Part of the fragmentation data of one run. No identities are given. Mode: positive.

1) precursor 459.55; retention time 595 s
232.0788 10.9; 244.9967 3.2; 295.2948 3.0; 306.2687 3.0; 314.1761 3.1; 328.3136 3.0; 332.2659 6.3; 345.0782 3.1; 360.2890 3.0; 361.3354 7.2; 370.0422 4.8; 371.1471 3.6; 372.1997 4.6; 378.3855 3.4; 388.3300 3.1; 395.1863 4.4; 396.1347 3.6; 397.1986 10.2; 398.1427 11.4; 399.2497 4.8; 400.2651 9.7; 413.1719 11.5; 414.1478 7.3; 415.2423 15.5; 416.1761 15.4; 423.1712 18.9; 424.1368 12.4; 427.1878 5.9; 428.1895 5.3; 429.1441 3.0; 436.9525 4.9; 441.1473 94.0; 442.1096 100.0; 442.9967 5.2; 449.7556 8.1; 450.4765 4.7

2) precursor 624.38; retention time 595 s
226.7435 2.0; 265.1615 4.3; 351.0440 2.0; 353.2484 2.5; 370.2932 2.1; 439.1608 1.8; 483.0534 3.3; 485.2848 1.8; 494.2559 2.1; 496.4610 3.7; 497.3311 2.1; 507.1860 3.1; 509.1900 2.1; 511.2281 2.5; 524.1140 2.4; 542.4381 2.4; 552.2673 2.9; 553.2859 4.8; 560.1810 2.3; 562.1471 10.0; 563.1554 3.3; 564.1710 4.6; 565.2819 3.0; 571.0256 72.5; 578.0087 4.8; 579.3047 4.8; 580.1979 15.3; 581.1987 7.0; 588.1808 20.0; 589.0738 7.3; 591.9672 2.2; 593.3537 2.4; 601.7722 2.7; 606.2188 100.0; 607.2428 23.2; 615.0151 6.1

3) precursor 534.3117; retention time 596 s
324.1586 1.9; 367.9265 1.6; 406.0449 1.5; 408.2313 1.2; 435.2177 1.4; 438.2151 2.2; 444.2016 1.4; 446.0656 2.3; 447.4515 2.2; 453.1701 1.6; 454.4699 1.2; 455.2308 3.5; 459.1499 1.6; 470.7721 1.8; 472.2482 1.7; 473.1191 3.1; 474.0443 3.3; 475.2127 1.1; 476.1706 1.5; 477.2555 1.4; 480.9736 1.8; 489.1808 4.7; 490.3131 2.2; 491.2083 9.9; 492.1763 3.6; 499.0802 13.5; 500.0464 8.9; 503.1685 2.1; 504.2143 1.3; 505.4156 1.2; 516.1002 1.4; 517.1592 100.0; 518.2404 84.7; 519.1152 1.9; 525.6913 2.3; 526.4997 5.2

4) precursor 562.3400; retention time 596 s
177.0734 5.9; 191.0420 5.1; 234.9855 6.2; 263.0185 2.8; 265.1288 5.2; 278.8199 3.2; 323.1191 6.2; 367.1286 6.7; 411.0891 4.3; 415.0605 5.9; 416.1960 3.4; 429.0580 5.7; 434.2417 5.2; 446.2862 4.5; 471.2465 3.9; 473.2441 3.4; 474.1921 2.9; 482.2873 4.0; 499.2482 12.1; 500.2872 11.4; 501.1802 5.5; 508.2493 5.0; 516.1462 4.9; 517.1665 100.0; 518.2726 19.3; 519.1099 4.6; 526.2014 16.1; 527.0551 13.6; 530.1400 3.9; 530.9915 3.0; 543.7554 35.6; 544.3016 74.8; 545.1410 44.9; 548.0950 3.6; 552.6779 10.4; 553.2432 3.8

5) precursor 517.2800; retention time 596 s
177.0565 2.7; 235.0862 2.7; 260.9717 2.9; 279.0953 4.1; 310.3555 2.9; 322.9773 6.3; 339.1196 3.6; 356.3275 2.7; 357.1848 2.5; 360.2687 2.2; 364.1964 2.0; 367.0614 4.2; 371.0487 2.9; 389.1872 4.2; 411.1179 2.8; 421.3583 2.1; 428.0267 3.2; 429.2375 2.5; 453.2144 3.7; 455.1331 8.3; 456.1100 5.4; 457.0320 2.2; 458.1705 2.5; 471.1669 8.7; 472.1593 3.4; 473.2123 21.2; 481.0973 11.8; 482.0792 3.4; 485.0254 7.2; 486.3115 2.9; 489.2260 2.3; 498.2235 3.8; 499.1392 100.0; 500.0680 34.0; 507.7530 5.9; 508.5731 4.9

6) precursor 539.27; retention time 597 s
306.1836 1.6; 363.1934 2.2; 376.1056 2.8; 394.2364 2.7; 407.6703 1.5; 408.3260 2.1; 411.1627 1.8; 411.9496 2.2; 413.1083 1.7; 437.2553 2.5; 441.2158 2.0; 450.4051 2.0; 451.1574 2.2; 459.2101 1.7; 466.9518 2.2; 475.0598 2.5; 476.3067 2.1; 477.2641 5.1; 478.1106 1.6; 481.2642 100.0; 482.2662 18.8; 485.9595 2.3; 493.2087 5.4; 494.2017 3.0; 495.2663 13.8; 502.3010 3.7; 503.0877 8.2; 504.0180 2.8; 507.1579 3.1; 511.1763 2.0; 516.5068 1.5; 520.3346 18.5; 521.1829 53.2; 522.1660 18.4; 530.0768 1.7; 530.7629 2.1

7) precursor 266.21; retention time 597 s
126.0970 2.0; 136.1224 1.9; 138.0142 2.9; 147.0473 2.1; 149.1241 1.6; 150.0515 4.4; 151.9428 2.7; 161.0079 2.4; 163.1148 1.7; 164.0966 7.6; 166.0123 3.6; 178.0983 6.7; 180.1231 5.3; 188.0578 1.6; 190.8857 2.6; 192.0974 44.8; 196.0703 2.1; 198.1644 2.1; 202.2546 2.2; 204.1932 5.2; 206.0676 11.0; 207.0817 1.8; 208.1054 1.8; 209.9977 2.4; 220.0705 13.0; 222.0760 10.0; 223.0746 1.7; 223.9790 4.0; 230.1306 5.4; 231.1939 3.1; 234.1584 2.2; 235.0693 1.7; 238.2240 3.5; 248.1229 100.0; 249.0951 9.8; 257.0752 2.8

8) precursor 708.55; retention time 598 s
369.1253 1.8; 469.0578 2.0; 470.2352 1.8; 512.3578 2.3; 513.1062 2.3; 542.0253 3.0; 544.3722 2.3; 563.3104 3.7; 573.1103 2.7; 581.3218 2.2; 587.4261 2.1; 602.7292 3.6; 618.2665 2.2; 622.9578 2.1; 626.2711 3.1; 628.0386 3.2; 629.0997 2.6; 634.0807 3.7; 636.3406 1.9; 646.1644 2.9; 647.1381 4.8; 654.4355 2.7; 662.3764 2.5; 663.1284 2.0; 664.1815 15.2; 664.9459 5.6; 672.2864 15.7; 673.1121 9.3; 673.6422 2.2; 674.3060 3.1; 676.2006 3.8; 677.3428 6.4; 690.1764 100.0; 691.2463 52.4; 699.1006 4.6; 700.3773 2.1

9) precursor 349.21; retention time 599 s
137.1146 1.6; 158.9856 2.6; 200.1419 2.4; 210.1136 1.1; 215.1748 86.9; 216.1535 6.2; 227.2236 2.1; 228.0473 1.6; 229.1410 5.6; 230.1057 1.6; 271.2052 1.1; 276.1387 1.8; 276.7626 8.8; 277.2809 1.1; 285.1884 3.1; 287.1827 2.2; 288.1846 1.9; 289.1723 1.5; 290.0518 1.3; 302.1388 3.3; 303.1164 3.5; 304.0851 2.4; 305.1020 3.2; 306.1143 1.1; 307.0559 1.2; 313.0899 4.3; 317.0805 1.3; 321.1755 2.0; 330.2239 5.0; 331.1688 34.5; 332.1579 6.0; 333.7863 1.3; 337.1225 1.7; 340.3203 100.0; 340.8482 6.5; 343.2497 2.0

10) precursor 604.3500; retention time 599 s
305.1368 1.4; 378.2853 2.0; 407.1607 1.3; 414.2775 2.0; 431.2676 1.4; 434.1613 1.4; 457.9689 1.3; 460.2199 1.5; 476.1435 2.1; 481.3173 1.6; 491.2204 1.3; 501.9319 1.3; 514.9491 1.8; 524.1987 3.1; 525.2442 1.3; 532.7316 1.5; 540.0712 1.4; 541.2183 1.4; 542.3550 2.4; 543.2326 3.6; 544.3305 3.6; 545.2865 1.3; 557.2175 1.9; 558.3593 4.6; 559.2587 3.2; 560.1821 7.8; 561.1889 8.2; 568.1925 11.7; 569.0323 10.6; 573.2167 1.8; 574.2324 1.5; 576.2770 2.4; 577.3746 1.3; 586.1372 54.5; 587.1714 100.0; 587.8710 3.1

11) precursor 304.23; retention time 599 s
148.0642 2.5; 159.9600 2.4; 175.0350 4.0; 175.9950 3.7; 204.1542 89.3; 205.2084 9.0; 210.1921 13.8; 215.1330 3.5; 220.0077 2.4; 228.1908 2.9; 230.0789 5.9; 232.1952 5.1; 234.1317 4.2; 240.8544 2.8; 242.0465 6.1; 243.2172 3.7; 244.1186 8.5; 244.9459 4.9; 246.1592 2.8; 258.1238 21.0; 259.1132 6.9; 260.1929 17.1; 261.1439 6.1; 262.1551 10.2; 263.2348 2.4; 268.0558 10.5; 269.0732 3.9; 272.1776 4.2; 273.0920 2.7; 275.0382 4.1; 276.1302 8.6; 277.0577 3.1; 285.2623 7.3; 286.1163 100.0; 287.0546 22.3; 289.1637 3.0

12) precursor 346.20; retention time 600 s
148.0108 8.9; 163.0137 1.9; 178.1065 1.8; 186.0830 9.7; 187.0206 2.9; 188.2398 4.3; 204.1818 3.7; 214.1160 2.6; 218.1635 3.7; 241.0003 5.4; 246.2619 3.2; 247.2059 2.0; 256.2524 3.6; 258.2572 1.9; 260.0485 2.0; 272.1077 5.3; 276.2415 2.3; 282.2378 2.6; 284.2290 4.5; 285.1295 2.8; 286.1326 6.3; 287.0132 2.2; 299.1978 2.1; 300.1399 39.6; 301.1650 6.2; 302.1895 36.1; 303.0879 5.6; 309.2488 1.9; 310.0824 8.9; 314.0344 2.1; 316.2792 2.6; 318.1882 5.9; 327.2694 9.5; 328.1735 100.0; 329.0556 17.4; 337.3427 2.9

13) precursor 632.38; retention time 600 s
337.0434 4.9; 349.3108 3.1; 416.3322 2.1; 436.9048 3.3; 464.3341 2.7; 492.1360 2.3; 499.2642 2.5; 501.9562 2.0; 504.7811 7.4; 512.1757 2.2; 518.1915 2.5; 521.1376 2.8; 532.5482 2.1; 543.1824 3.1; 546.3857 2.6; 552.1831 3.7; 570.0899 4.0; 571.3605 2.0; 571.9834 3.5; 573.2521 2.0; 573.9669 2.3; 577.9484 5.9; 578.9457 4.2; 586.0137 3.2; 587.1467 54.3; 588.0137 25.4; 588.5709 4.9; 589.2985 7.2; 596.2339 20.2; 597.0499 14.1; 600.3301 6.6; 602.2175 3.6; 613.3711 5.8; 614.2457 100.0; 615.1876 42.2; 622.5676 2.7

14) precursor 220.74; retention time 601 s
96.9554 1.4; 123.1600 1.6; 123.9587 2.6; 125.1291 1.6; 133.0914 3.0; 134.8912 1.9; 135.9330 2.7; 138.0614 2.8; 146.9884 3.4; 148.0513 4.3; 149.0540 1.4; 150.0934 2.8; 159.0614 2.0; 160.9563 5.5; 162.1248 3.8; 163.0879 1.4; 163.9915 3.0; 165.1913 3.7; 174.0648 7.3; 175.0553 12.3; 176.0559 9.7; 177.0460 16.2; 178.0453 14.1; 179.2002 14.8; 185.0654 2.5; 189.0227 3.3; 190.0260 3.8; 191.0941 2.8; 192.0568 9.9; 193.0171 12.2; 199.9484 2.7; 202.0316 100.0; 202.9965 81.0; 204.1571 7.2; 205.0496 2.6; 206.0761 2.4

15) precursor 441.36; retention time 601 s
220.2228 5.8; 260.0701 2.8; 276.1605 2.8; 297.2603 3.4; 298.0906 3.5; 334.2737 5.6; 335.1336 3.9; 336.2371 2.6; 337.1433 2.5; 352.2349 5.1; 353.0596 2.6; 358.9969 2.5; 361.0990 3.6; 369.3395 3.2; 377.1371 3.4; 377.9984 3.7; 379.2109 13.0; 380.2214 16.9; 381.1762 3.5; 382.3084 2.5; 395.1508 9.3; 396.1656 7.8; 397.1335 15.0; 398.1750 11.1; 405.1566 12.0; 406.1855 7.8; 409.1360 2.7; 409.9960 5.5; 411.1640 7.9; 412.2595 7.3; 413.2633 3.2; 414.3288 3.2; 423.1391 100.0; 424.1422 62.1; 425.1511 4.6; 432.8746 4.8

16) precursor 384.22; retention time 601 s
140.0460 5.2; 211.1550 2.0; 227.2561 4.9; 230.0621 4.3; 238.2947 2.1; 256.0712 3.2; 265.9862 3.0; 270.1393 1.7; 280.1971 2.1; 286.0042 1.8; 296.2132 6.7; 302.1516 2.5; 304.3239 3.6; 306.2536 1.8; 310.1920 2.3; 312.2343 2.3; 314.2538 1.8; 320.1590 2.4; 321.1304 2.5; 322.2031 2.7; 324.2799 5.3; 324.9980 2.1; 330.3453 3.0; 338.1233 11.0; 339.2749 2.0; 340.1864 12.6; 341.2742 2.0; 348.1776 20.6; 349.0411 4.4; 352.0436 4.7; 354.1878 5.4; 356.0363 4.6; 366.1564 100.0; 367.0497 16.4; 375.3824 4.9; 376.2338 2.3

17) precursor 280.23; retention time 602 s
124.1604 1.2; 133.0846 1.2; 149.0291 1.3; 152.1666 2.1; 153.1152 1.6; 164.2125 1.7; 166.1044 20.9; 168.0400 1.3; 178.1583 1.3; 192.1440 1.7; 194.2094 1.3; 206.0417 1.4; 215.9843 2.4; 217.1281 2.2; 218.0397 1.6; 220.0782 6.5; 221.1665 2.1; 222.0033 1.6; 224.2828 2.4; 232.1526 1.9; 233.0497 1.5; 234.0875 14.7; 234.9974 2.0; 236.1624 7.9; 237.0671 3.6; 238.1099 3.3; 239.8050 1.1; 244.1202 3.3; 245.2266 2.9; 248.1279 2.4; 251.3044 1.2; 252.0428 4.6; 253.0903 1.5; 262.1500 100.0; 263.1420 8.0; 271.1847 1.3

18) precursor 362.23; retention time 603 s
205.0687 2.1; 220.1127 12.1; 230.1469 2.2; 234.0128 2.7; 244.1219 2.6; 246.1441 2.5; 261.2557 2.0; 262.2212 3.1; 272.3059 3.3; 274.2712 2.0; 275.2029 3.9; 283.0684 3.3; 286.1900 3.6; 288.0753 4.7; 290.1559 2.2; 298.1130 3.8; 299.0477 4.2; 300.1496 7.8; 301.1640 5.0; 302.1443 4.9; 303.2440 2.7; 309.1195 2.0; 316.1813 15.6; 317.1324 5.6; 318.1141 13.9; 319.1258 3.9; 326.1832 9.8; 327.0450 6.0; 330.1349 4.9; 333.1202 2.6; 334.0913 4.9; 340.1387 2.2; 343.1130 6.0; 344.1031 100.0; 345.1776 24.4; 353.0363 5.0

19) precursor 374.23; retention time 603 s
188.0229 3.8; 189.0111 2.1; 190.1317 18.3; 204.1984 2.1; 216.2476 3.3; 217.1480 2.2; 218.2072 2.9; 235.0452 3.0; 245.1495 2.7; 260.2391 2.5; 276.1615 2.3; 288.2816 2.4; 300.1209 3.5; 301.1878 2.4; 310.0266 3.0; 311.1748 2.9; 312.1053 3.9; 314.1396 4.9; 315.1666 3.8; 316.0807 2.4; 317.0930 2.0; 318.1176 2.9; 327.2430 2.1; 328.1631 19.0; 329.2199 8.6; 330.2155 14.2; 331.2574 5.4; 338.1478 9.3; 339.2108 7.4; 342.1424 4.2; 343.0782 2.7; 346.2173 5.3; 355.2292 12.7; 356.1787 100.0; 357.0759 32.8; 365.0903 2.7

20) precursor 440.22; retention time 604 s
135.0281 2.6; 176.1226 8.4; 177.0300 2.5; 178.1552 9.2; 219.0426 2.0; 220.1470 37.8; 221.0365 4.6; 244.0099 1.8; 248.0927 5.3; 260.1947 3.0; 261.1687 1.4; 262.1369 7.2; 263.1276 8.1; 276.1606 7.2; 287.1392 1.5; 288.1085 2.5; 305.2409 1.4; 306.2145 2.4; 334.1755 27.2; 335.2846 5.3; 342.2333 3.1; 348.1282 5.8; 378.1311 100.0; 379.1734 20.6; 386.3032 1.6; 392.2048 3.4; 394.2033 2.2; 395.2079 1.9; 396.2012 9.3; 397.2484 1.8; 404.1709 3.9; 410.1719 55.7; 411.2340 12.4; 421.1991 3.4; 422.1684 32.5; 423.1296 7.9

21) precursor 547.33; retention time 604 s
174.9351 8.4; 176.9970 40.8; 219.0374 7.4; 221.0742 23.2; 223.1061 4.2; 265.0397 22.4; 283.0992 6.3; 309.0262 27.1; 327.1957 7.9; 353.0161 21.5; 358.2370 4.0; 371.1475 10.8; 379.0876 3.8; 397.1668 9.7; 402.2372 9.7; 415.2501 12.8; 419.3577 3.6; 420.1389 3.7; 441.1414 12.4; 458.5564 3.2; 459.1705 40.3; 485.2560 10.9; 487.1048 4.6; 493.1371 3.7; 500.2049 5.2; 501.1415 6.4; 502.1064 4.9; 503.1279 45.5; 504.3914 4.5; 511.3312 10.7; 512.0936 5.8; 516.1694 3.6; 528.3005 15.9; 529.1717 100.0; 530.3244 44.6; 538.1649 9.5

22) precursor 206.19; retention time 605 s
121.0403 2.5; 133.1086 2.5; 135.0499 5.1; 147.0496 4.0; 148.1106 4.6; 150.0150 10.9; 160.1516 3.2; 162.1345 6.9; 163.1219 8.7; 164.0967 48.7; 176.1458 9.6; 177.1893 2.0; 178.0712 6.7; 188.0594 23.9; 189.0759 4.7; 191.0844 100.0

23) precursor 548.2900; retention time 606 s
174.9891 6.1; 176.9397 40.6; 178.0664 4.8; 190.9026 3.5; 219.1163 4.3; 221.0335 27.8; 222.1395 5.0; 222.9901 4.8; 234.9808 7.4; 265.0748 28.1; 267.2577 4.2; 279.0017 6.6; 283.1436 7.8; 309.0471 24.5; 310.0800 5.4; 323.0829 6.5; 327.1552 11.9; 353.0700 22.5; 354.1389 5.5; 367.1613 4.2; 371.1453 9.4; 397.1012 14.0; 415.2657 11.6; 416.3194 3.6; 441.0850 14.9; 459.1883 34.4; 460.1968 8.4; 484.9981 27.8; 486.1343 5.1; 503.1669 42.1; 504.2013 19.2; 512.1063 5.5; 512.9232 5.4; 529.2377 20.6; 530.2319 46.7; 531.1398 100.0

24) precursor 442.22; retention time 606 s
176.0698 11.0; 177.1091 4.0; 178.1123 12.1; 220.1591 42.2; 221.1777 17.1; 248.1670 4.3; 262.0699 8.2; 263.1426 8.5; 264.1090 4.2; 276.0980 6.5; 277.1463 4.4; 288.2044 4.0; 306.2963 4.4; 334.1854 25.5; 335.2365 13.2; 336.1773 3.7; 342.2463 3.4; 350.1484 7.0; 368.1528 3.9; 378.2196 4.7; 379.2590 47.4; 380.1879 100.0; 381.2097 21.8; 394.2264 3.3; 396.1871 3.1; 397.1940 5.6; 398.1441 11.5; 406.0650 4.3; 407.0417 3.6; 411.2786 25.2; 412.1778 55.0; 413.1970 12.4; 423.3187 14.6; 424.1842 47.0; 425.2066 11.9; 442.2248 9.2

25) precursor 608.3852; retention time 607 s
203.0712 1.2; 332.0876 1.8; 381.3461 1.4; 422.1116 2.6; 462.3052 1.3; 492.1565 3.0; 493.1293 2.7; 508.6156 1.4; 511.2898 1.3; 529.2500 1.7; 541.1263 1.6; 545.5694 1.6; 546.2850 3.5; 547.2271 86.0; 547.7307 3.7; 554.0156 1.4; 554.6022 3.6; 555.1665 2.2; 559.1924 2.1; 562.3592 2.1; 563.1513 2.4; 564.3284 14.9; 565.3813 5.2; 572.0754 3.7; 572.6083 4.7; 573.3555 5.8; 574.2438 1.9; 576.0724 2.2; 576.9554 1.2; 579.4476 1.5; 589.4066 4.9; 590.1456 100.0; 591.1945 28.0; 592.0070 1.5; 599.0858 4.3; 599.6796 2.4

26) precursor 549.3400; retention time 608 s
177.0709 11.6; 178.0791 4.6; 219.1363 3.5; 221.1257 6.3; 222.1218 4.1; 223.1329 3.2; 265.0392 3.5; 265.9803 4.5; 279.0865 3.0; 309.2091 12.7; 310.1565 7.3; 329.2766 3.9; 354.1062 7.5; 416.2892 5.3; 421.1562 3.2; 443.2809 4.2; 459.1708 4.2; 460.1232 15.6; 461.1977 5.0; 485.9826 7.0; 487.2905 7.7; 488.2746 4.1; 495.2459 4.9; 503.3907 11.8; 504.2659 18.3; 505.1975 26.3; 506.3186 4.6; 513.1989 6.4; 514.0901 7.4; 517.1573 4.4; 526.7428 4.6; 530.0956 10.4; 531.1462 100.0; 532.1199 46.6; 540.0918 16.7; 540.7990 3.2

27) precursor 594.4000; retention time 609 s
177.0224 3.0; 221.1882 2.1; 265.0191 2.1; 266.2216 1.7; 310.1391 3.1; 354.1836 1.3; 372.1396 1.3; 442.3535 3.3; 460.2356 2.2; 461.2340 2.3; 502.1373 1.2; 503.5199 1.4; 504.1900 3.0; 505.1202 2.5; 507.1959 1.4; 514.3251 1.9; 521.3461 1.2; 530.1112 2.6; 531.0577 1.8; 532.1191 3.3; 541.1463 2.9; 547.2168 9.4; 548.2137 100.0; 549.2346 40.8; 550.2353 3.9; 551.0625 4.3; 557.6563 1.9; 558.3562 4.1; 559.0543 3.4; 563.6401 1.2; 575.4534 2.8; 576.2457 40.6; 577.1806 14.1; 578.3364 1.8; 585.3147 3.6; 585.9707 1.4

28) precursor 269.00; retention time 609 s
81.0002 2.5; 95.0242 3.2; 113.0871 2.4; 123.0107 10.3; 140.9423 100.0; 149.1209 2.1; 175.1258 2.6; 177.0600 6.5; 180.1714 7.2; 180.9308 2.9; 187.1499 4.0; 191.9668 2.6; 193.0442 4.7; 195.1674 6.9; 205.1292 4.0; 208.1068 3.4; 209.1682 4.4; 210.0797 13.1; 211.0998 2.9; 221.0610 8.0; 222.1103 8.2; 223.0323 13.7; 224.1740 2.2; 225.0469 6.6; 226.0641 2.7; 227.0687 4.8; 232.0312 2.6; 233.0930 11.2; 234.0438 5.8; 237.0704 3.5; 240.2278 3.3; 241.1505 6.7; 250.1044 31.2; 251.1368 85.0; 252.1457 5.9; 260.3007 2.3

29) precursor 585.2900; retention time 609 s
260.2394 2.3; 360.0159 2.2; 439.0866 3.8; 455.3125 2.0; 457.0909 2.8; 489.0640 1.8; 505.3154 2.8; 506.2476 2.0; 507.2294 2.9; 512.1223 2.1; 513.2040 3.1; 520.7695 2.6; 522.2083 3.5; 523.0820 4.6; 524.1595 3.5; 530.1195 2.0; 535.0596 2.4; 538.7394 2.6; 539.4037 2.8; 540.2596 3.9; 541.2643 19.2; 542.1302 5.7; 548.3129 5.8; 549.2282 13.9; 550.1701 9.7; 553.5034 2.5; 554.2776 2.1; 554.8858 2.1; 556.1331 2.4; 566.2593 20.4; 567.2150 100.0; 568.1102 36.5; 569.2073 2.9; 575.6100 7.6; 576.2571 2.6; 576.8048 6.3

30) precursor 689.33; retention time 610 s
398.1721 4.4; 420.9498 3.8; 518.6718 3.5; 526.6378 3.4; 544.4964 3.4; 561.1133 3.3; 570.7391 3.8; 587.2186 3.7; 597.4926 5.3; 599.3639 5.9; 607.3215 4.0; 609.2847 6.6; 613.1808 5.1; 623.1868 4.3; 625.6987 3.4; 626.4033 5.2; 626.9545 5.8; 627.5822 4.3; 634.9064 3.3; 638.4011 4.4; 643.4675 6.3; 644.3177 3.9; 645.2497 26.2; 649.4559 3.7; 652.5757 11.0; 653.3063 28.8; 654.0027 3.6; 658.2380 6.7; 659.3425 6.7; 660.3335 4.0; 667.0943 3.4; 670.4311 54.6; 671.2601 100.0; 672.1549 21.7; 672.8181 5.4; 679.6459 13.2

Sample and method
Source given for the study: Coral reef sea water
Mass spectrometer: 7T LTQ FT Ultra, Thermo Fisher Scientific
Sample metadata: material: seawater dissolved organic matter extract; setting: near-shore hard bottom reef; method: reverse phase LC, positive ESI, FT-ICR; treatment: off reef seawater
Title: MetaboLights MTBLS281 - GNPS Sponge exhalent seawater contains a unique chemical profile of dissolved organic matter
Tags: Coral reef sea water
MassIVE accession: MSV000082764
